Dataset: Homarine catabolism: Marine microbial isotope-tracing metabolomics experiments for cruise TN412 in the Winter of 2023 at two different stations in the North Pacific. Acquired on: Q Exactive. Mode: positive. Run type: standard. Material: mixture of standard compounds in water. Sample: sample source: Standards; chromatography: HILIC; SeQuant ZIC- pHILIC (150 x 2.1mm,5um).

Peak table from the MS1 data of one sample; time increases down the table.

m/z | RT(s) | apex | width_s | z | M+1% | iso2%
182.079 | 551 | 7.8e4 | 8 | - | - | -
126.895 | 551 | 7.4e4 | 11 | - | - | -
93.041 | 551 | 6.9e4 | 19 | - | - | -
121.102 | 551 | 5.5e4 | 5 | - | - | -
215.088 | 552 | 6.6e4 | 16 | - | - | -
100.076 | 553 | 2.0e5 | 137 | - | - | -
142.086 | 553 | 6.2e4 | 18 | - | - | -
96.081 | 554 | 8.4e4 | 87 | - | - | -
159.947 | 554 | 6.3e4 | 10 | - | - | -
60.058 | 554 | 6.2e4 | 13 | - | - | -
160.247 | 555 | 6.7e4 | 12 | - | - | -
168.069 | 555 | 5.7e4 | 7 | - | - | -
216.096 | 555 | 5.4e4 | 9 | - | - | -
126.066 | 556 | 1.3e5 | 8 | - | - | -
111.092 | 556 | 9.9e4 | 7 | - | - | -
165.114 | 556 | 8.7e4 | 8 | - | - | -
111.067 | 556 | 8.2e4 | 12 | - | - | -
152.047 | 556 | 6.1e4 | 5 | - | - | -
94.066 | 557 | 7.9e4 | 16 | - | - | -
121.040 | 558 | 1.7e5 | 9 | - | - | -
131.084 | 558 | 1.3e5 | 10 | - | - | -
270.148 | 558 | 7.2e4 | 78 | - | - | -
240.142 | 558 | 6.8e4 | 72 | - | - | -
177.055 | 558 | 4.3e4 | 35 | - | - | -
174.050 | 559 | 1.7e5 | 12 | - | - | -
341.174 | 559 | 1.7e5 | 8 | - | - | -
214.043 | 559 | 1.5e5 | 13 | - | - | -
445.165 | 559 | 1.3e5 | 11 | - | - | -
425.125 | 559 | 1.3e5 | 11 | - | - | -
98.097 | 559 | 9.6e4 | 172 | - | - | -
112.076 | 559 | 7.9e4 | 11 | - | - | -
217.089 | 559 | 5.2e4 | 24 | - | - | -
97.089 | 559 | 4.0e4 | 23 | - | - | -
111.805 | 559 | 3.0e4 | 23 | - | - | -
438.120 | 560 | 2.0e5 | 8 | - | - | -
250.051 | 560 | 1.7e5 | 15 | - | - | -
280.015 | 560 | 7.9e4 | 9 | - | - | -
509.146 | 560 | 7.4e4 | 6 | - | - | -
385.138 | 560 | 5.6e4 | 4 | - | - | -
343.296 | 560 | 4.7e4 | 14 | - | - | -
